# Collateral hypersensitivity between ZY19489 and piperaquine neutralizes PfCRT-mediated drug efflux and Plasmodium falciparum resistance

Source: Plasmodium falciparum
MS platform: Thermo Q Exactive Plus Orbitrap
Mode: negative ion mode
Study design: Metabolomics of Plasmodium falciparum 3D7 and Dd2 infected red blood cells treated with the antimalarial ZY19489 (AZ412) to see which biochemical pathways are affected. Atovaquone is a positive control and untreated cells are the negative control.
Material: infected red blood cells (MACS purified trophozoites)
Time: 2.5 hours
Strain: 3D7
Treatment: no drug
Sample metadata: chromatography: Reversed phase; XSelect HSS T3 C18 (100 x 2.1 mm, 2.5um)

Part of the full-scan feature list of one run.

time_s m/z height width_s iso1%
1279 986.464 5.5e4 4 -
1280 672.191 5.1e5 8 40
1280 433.310 4.7e5 5 21
1280 790.129 4.7e5 9 39
1280 644.196 4.5e5 7 40
1280 391.275 4.1e5 6 20
1280 493.330 3.7e5 5 26
1280 361.259 3.1e5 8 18
1280 650.141 3.0e5 9 -
1280 870.406 2.9e5 6 55
1280 455.314 2.0e5 11 28
1280 360.263 1.5e5 8 -
1280 702.217 1.2e5 8 48
1280 668.173 9.7e4 9 37
1280 299.224 7.3e4 15 -
1280 469.286 7.0e4 5 -
1280 677.185 7.0e4 9 -
1280 466.367 6.9e4 33 -
1280 696.168 6.1e4 9 -
1280 399.361 3.1e5 6 22
1280 660.170 2.4e5 9 42
1280 710.153 2.3e5 9 42
1280 316.255 1.9e5 9 -
1280 630.180 1.5e5 6 39
1280 510.429 1.0e5 6 -
1280 337.237 9.5e4 11 -
1280 623.170 6.6e4 6 89
1280 611.539 6.3e4 3 -
1280 570.171 5.9e4 6 -
1281 403.298 3.2e5 6 24
1281 472.414 1.2e5 12 27
1281 615.172 1.2e5 11 46
1281 461.378 6.5e4 5 -
1281 424.356 5.6e4 10 -
1281 651.145 1.1e5 9 -
1281 652.138 8.1e4 9 -
1281 406.262 6.9e4 6 -
1281 719.490 6.4e4 32 -
1281 533.434 5.5e4 5 -
1282 269.213 5.1e5 5 18
1282 433.330 1.1e5 6 -
1283 511.377 1.0e5 9 -
1283 393.314 2.9e5 8 22
1283 613.544 2.5e5 7 42
1283 401.340 2.4e5 16 28
1283 972.474 1.7e5 8 66
1283 371.329 1.7e5 8 20
1283 368.282 1.2e5 18 -
1283 313.251 5.8e4 5 -
1284 306.209 3.4e5 5 20
1284 499.341 7.3e4 11 -
1284 550.461 8.8e4 7 -
1284 676.181 6.9e4 5 -
1285 465.335 4.5e5 6 26
1285 407.270 2.5e5 5 23
1285 399.288 2.2e5 8 23
1285 417.338 9.8e4 12 -
1285 417.301 9.0e4 4 -
1285 339.303 8.3e4 8 -
1285 361.272 8.2e4 5 -
1285 471.313 7.4e4 13 -
1285 470.317 6.8e4 13 -
1285 471.382 5.4e5 11 29
1285 537.393 1.2e5 13 -
1285 584.456 6.1e4 12 -
1285 373.309 5.6e4 9 -
1286 425.303 4.7e5 6 26
1286 403.276 1.7e5 11 -
1286 372.313 7.0e4 6 -
1286 401.260 6.7e4 5 -
1286 429.341 5.9e4 12 -
1286 405.272 5.6e4 9 -
1287 519.401 4.2e5 7 25
1287 337.207 3.5e5 5 17
1287 518.405 2.2e5 7 -
1287 474.398 4.8e5 6 -
1287 407.330 4.7e5 6 29
1287 771.686 4.6e5 6 48
1287 509.364 3.1e5 6 24
1287 495.380 2.7e5 7 24
1287 415.356 2.7e5 8 23
1287 404.307 2.6e5 5 -
1287 445.322 2.2e5 9 29
1287 445.355 1.8e5 13 25
1287 374.256 9.8e4 6 -
1287 406.304 9.3e4 5 -
1287 502.388 7.6e4 8 -
1287 827.761 5.8e4 4 -
1288 334.242 2.0e5 5 -
1288 378.249 1.8e5 5 -
1288 471.346 1.2e5 12 -
1288 309.256 1.2e5 7 -
1288 630.534 7.8e4 5 -
1288 363.267 7.8e4 8 -
1288 377.253 9.6e4 6 -
1288 306.245 8.8e4 6 -
1288 484.330 5.9e4 8 -
1288 361.189 5.8e4 4 -
1290 373.264 2.2e5 9 23
1290 304.229 1.6e5 5 -
1290 290.214 1.2e5 5 -
1290 597.307 1.0e5 5 -
1290 412.320 1.0e5 6 -
1290 307.196 5.1e5 5 17
1290 653.304 3.7e5 5 36
1290 528.476 2.5e5 6 33
1290 492.408 1.8e5 15 35
1290 467.387 1.1e5 11 32
1290 417.309 7.5e4 8 -
1290 539.445 6.7e4 11 -
1290 442.338 5.9e4 16 -
1291 495.346 2.5e5 6 30
1291 489.279 1.1e5 6 37
1291 485.223 1.0e5 15 -
1291 457.358 7.9e4 6 -
1292 487.264 1.1e5 5 34
1292 330.266 7.8e4 7 -
1292 431.306 6.6e4 7 -
1292 501.356 5.5e4 37 -
1292 436.357 5.4e4 11 -
1292 342.266 1.8e5 6 19
1293 397.382 1.3e5 8 27
1293 522.286 1.0e5 5 -
1293 332.225 9.9e4 7 -
1293 468.335 6.5e4 8 -
1293 333.209 5.8e4 5 -
1294 344.282 6.4e4 7 -
1294 401.304 4.6e5 9 -
1294 433.358 3.2e5 8 27
1294 395.366 1.8e5 6 25
1294 485.434 1.4e5 18 25
1294 418.294 8.7e4 5 -
1294 582.451 6.4e4 9 -
1295 443.387 1.7e5 9 30
1295 441.371 1.5e5 12 23
1295 500.408 9.5e4 9 32
1295 349.251 8.6e4 6 -
1295 460.377 5.9e4 7 -
1295 429.371 5.6e4 16 -
1295 271.229 4.0e5 5 17
1295 483.275 6.9e4 5 -
1297 424.345 5.2e5 6 26
1297 378.339 2.4e5 7 29
1297 554.456 1.9e5 8 35
1297 416.314 1.8e5 5 -
1297 611.156 1.3e5 5 41
1297 466.392 1.2e5 6 -
1297 783.698 7.4e4 4 52
1297 487.397 7.3e4 40 -
1297 568.508 4.1e5 15 41
1297 785.702 1.7e5 5 38
1297 403.319 1.4e5 38 -
1297 769.506 9.5e4 32 -
1297 663.570 9.0e4 5 -
1297 552.403 7.7e4 11 -
1297 407.270 6.9e4 6 -
1297 630.526 6.8e4 14 -
1298 806.739 3.4e5 4 50
1298 389.253 1.2e5 5 -
1298 345.245 9.9e4 5 -
1298 313.240 9.5e4 17 -
1298 366.228 5.7e4 4 -
1298 346.242 4.1e5 5 18
1298 390.249 2.3e5 5 19
1298 759.668 9.5e4 6 50
1298 463.369 7.5e4 5 -
1298 510.418 5.8e4 8 -
1298 604.420 5.5e4 5 -
1299 532.420 5.1e5 6 -
1299 855.791 3.9e5 5 54
1299 465.306 2.1e5 11 31
1299 381.233 2.0e5 5 22
1299 459.338 1.8e5 5 33
1299 503.425 1.4e5 6 30
1299 877.773 1.4e5 5 62
1299 625.339 9.3e4 7 -
1299 561.408 8.8e4 5 -
1299 485.351 8.6e4 7 -
1299 531.424 6.6e4 6 -
1299 547.432 6.5e4 6 -
1299 369.302 6.4e4 14 -
1299 605.415 5.8e4 5 -
1299 851.760 5.7e4 4 -
1299 441.407 1.2e5 6 -
1299 470.398 1.2e5 8 -
1299 493.402 7.6e4 8 -
1299 560.412 7.4e4 5 -
1299 478.392 6.0e4 14 -
1300 392.265 7.2e4 6 -
1301 286.240 3.8e5 6 18
1301 357.314 1.7e5 8 23
1301 416.285 1.7e5 9 19
1301 417.335 1.0e5 12 -
1301 510.429 6.7e4 6 -
1301 456.335 6.0e4 10 -
1301 473.398 6.6e4 11 -
1301 348.258 6.5e4 6 -
1302 373.272 1.4e5 7 -
1302 460.291 1.3e5 8 -
1302 395.246 1.2e5 5 -
1302 459.295 5.5e4 8 -
1302 468.382 5.4e4 8 -
1302 452.340 7.5e4 18 -
1302 556.472 6.6e4 16 -
1303 597.307 2.7e5 5 27
1303 338.272 1.3e5 7 25
1304 486.393 2.7e5 41 -
1304 297.245 2.6e5 6 18
1304 481.366 1.9e5 15 26
1304 579.477 1.4e5 22 33
1304 297.281 7.1e4 15 -
1304 442.367 1.4e5 6 21
1304 379.298 1.1e5 8 23
1304 500.372 1.1e5 22 -
1304 485.398 7.8e4 23 -
1304 478.319 6.4e4 5 -
1304 425.377 5.7e4 9 -
1305 443.313 1.2e5 10 -
1305 425.260 9.3e4 5 -
1305 425.268 5.7e4 6 -
1306 474.398 5.3e5 6 -
1306 519.401 4.0e5 5 27
1306 509.364 3.9e5 5 26
1306 495.380 3.4e5 6 27
1306 399.306 2.6e5 9 -
1306 339.303 2.3e5 7 24
1306 518.405 2.0e5 5 -
1306 451.356 1.3e5 11 29
1306 377.283 6.5e4 8 -
1306 317.261 6.1e4 5 -
1306 499.341 5.9e4 8 -
1307 272.224 4.5e5 5 15
1307 522.286 2.3e5 5 26
1307 334.242 9.8e4 5 -
1307 378.249 7.7e4 5 -
1307 827.761 7.5e4 4 53
1307 485.381 7.0e4 7 -
1307 397.334 6.0e4 25 -
1307 442.316 5.7e4 8 -
1307 455.424 4.6e5 6 31
1307 483.346 3.8e5 7 30
1307 596.576 1.3e5 8 39
1307 517.441 9.2e4 5 33
1307 606.451 5.6e4 6 -
1308 471.419 6.9e4 8 -
1308 295.240 6.3e4 6 -
1308 561.448 5.9e4 5 -
1308 428.315 3.8e5 7 19
1308 459.338 1.4e5 6 30
1309 359.293 1.2e5 18 -
1309 552.440 6.3e4 7 -
1309 423.361 5.8e4 7 -
1310 304.230 2.3e5 7 20
1310 554.493 1.9e5 12 35
1310 447.363 1.3e5 7 27
1311 457.403 3.3e5 7 28
1311 443.387 1.1e5 20 27
1311 496.378 6.4e4 7 -
1311 388.288 5.6e4 9 -
1312 559.435 1.2e5 7 35
1312 530.461 1.1e5 8 -
1312 433.359 9.1e4 8 25
1313 531.457 4.6e5 9 33
1313 565.428 9.0e4 8 28
1313 365.283 9.1e4 8 -
1313 551.443 7.2e4 9 -
1313 392.330 6.0e4 6 -
1314 297.245 2.2e5 6 20
1314 575.464 8.1e4 9 32
1314 393.351 7.1e4 19 -
1315 382.298 2.9e5 6 24
1315 385.309 1.8e5 7 24
1315 351.223 2.7e5 5 16
1315 431.343 2.2e5 7 27
1315 408.314 9.8e4 11 -
1316 445.323 1.3e5 7 32
1316 445.359 9.2e4 6 -
1316 346.240 1.5e5 5 24
1316 509.434 6.7e4 17 32
1316 653.305 6.1e4 6 36
1317 344.287 1.8e5 10 -
1317 521.398 1.7e5 7 32
1317 379.254 1.4e5 9 18
1317 538.461 5.7e4 10 -
1318 484.378 4.2e5 6 26
1318 476.281 2.1e5 6 24
1318 365.269 1.7e5 9 21
1318 389.291 1.1e5 15 20
1318 500.325 7.6e4 7 -
1318 467.388 5.5e4 11 -
1318 321.212 3.3e5 5 17
1318 391.311 6.3e4 11 -
1319 485.362 3.4e5 7 28
1319 528.477 1.7e5 9 34
1319 406.346 1.6e5 10 27
1319 434.293 7.6e4 8 -
1319 427.357 6.5e4 21 -
1319 444.346 1.1e5 8 -
1319 323.272 7.8e4 16 -
1320 327.256 2.3e5 16 22
1320 431.306 8.6e4 7 -
1321 455.351 2.4e5 8 26
1321 343.267 2.0e5 10 21
1321 363.223 1.0e5 5 -
1322 299.260 1.2e5 6 19
1322 427.374 8.2e4 5 -
1322 539.445 6.2e4 13 -
1322 317.213 3.1e5 14 23
1322 481.403 1.9e5 10 28
1322 336.256 1.0e5 6 -
1323 498.356 1.2e5 6 -
1324 503.425 1.3e5 6 29
1324 560.412 8.5e4 5 -
1324 604.420 6.4e4 5 -
1324 531.424 5.6e4 6 -
1324 605.415 5.5e4 6 -
1324 855.792 3.7e5 5 58
1324 877.773 1.9e5 5 62
1324 625.339 1.4e5 6 29
1324 759.668 1.3e5 6 40
1324 561.408 1.0e5 6 35
1324 463.369 5.6e4 5 -
1325 532.420 4.6e5 6 -
1325 485.351 1.2e5 6 26
1325 495.380 1.1e5 10 26
1325 547.432 6.4e4 6 -
1326 321.245 6.1e4 6 -
1326 568.508 4.7e5 13 37
1326 478.392 1.4e5 8 30
1326 783.698 6.0e4 5 -
1327 492.408 3.6e5 7 29
1328 455.424 2.6e5 6 29
1328 297.245 1.9e5 6 21
1328 387.325 1.0e5 8 -
1328 630.526 6.6e4 12 39
1328 517.441 6.2e4 6 -
1328 477.336 6.0e4 7 -
1328 391.276 4.1e5 6 22
1328 526.461 4.0e5 19 34
1328 401.304 1.3e5 9 21
1328 373.309 1.1e5 7 23
1328 458.354 5.5e4 7 -
1329 395.249 1.7e5 6 19
1329 414.288 1.6e5 6 22
1329 482.399 1.7e5 7 29
1331 483.383 3.9e5 7 27
1331 411.325 3.0e5 8 25
1332 497.398 1.9e5 7 29
1332 444.347 1.5e5 6 20
1332 510.419 6.6e4 11 -
1333 466.367 1.3e5 6 27
1333 571.446 8.3e4 7 28
1333 376.324 6.0e4 9 -
1334 523.414 1.2e5 13 28
1334 582.451 8.5e4 11 32
1334 447.346 1.6e5 6 24
1335 441.409 1.2e5 16 28
1335 570.524 5.9e4 9 32
1336 469.403 4.7e5 6 31
1336 380.283 1.3e5 13 24
1336 445.359 9.3e4 6 26
1337 299.261 1.3e5 6 18
1337 435.362 1.2e5 6 28
1337 380.263 1.2e5 6 22
1337 424.271 7.6e4 5 -
1338 439.276 1.0e5 6 -
1338 446.276 5.7e4 5 -
1338 472.378 1.3e5 9 27
1338 339.304 1.3e5 9 23
1339 454.356 3.2e5 6 30
1339 269.250 2.9e5 11 19
1339 447.339 2.4e5 11 27
1339 326.272 1.1e5 7 21
1340 460.321 1.4e5 6 23
1340 552.477 6.3e4 9 33
1340 430.331 1.3e5 8 19
1341 289.221 3.9e5 6 16
1341 387.325 3.8e5 14 -
1341 469.440 3.7e5 6 31
1341 333.228 1.7e5 6 -
1341 309.206 1.7e5 6 17
1341 323.191 9.4e4 5 -
1341 288.224 9.2e4 6 -
1341 531.457 8.3e4 6 29
1341 332.232 8.1e4 6 -
1341 327.303 7.6e4 8 -
1341 433.359 6.0e4 8 -
1343 556.472 1.1e5 9 35
1343 361.221 8.8e4 6 -
1343 464.341 7.6e4 6 -
1343 459.398 7.3e4 7 35
1343 371.330 6.4e4 8 -
1343 299.203 3.3e5 6 21
1343 301.219 6.3e4 6 -
1343 483.302 5.9e4 6 -
1344 395.366 4.4e5 9 -
1345 341.282 1.6e5 7 23
1345 473.266 7.3e4 5 -
1347 555.288 1.7e5 6 34
1347 649.250 1.5e5 6 -
1347 578.313 1.3e5 6 -
1347 947.577 7.0e4 4 -
1348 579.309 2.5e5 6 34
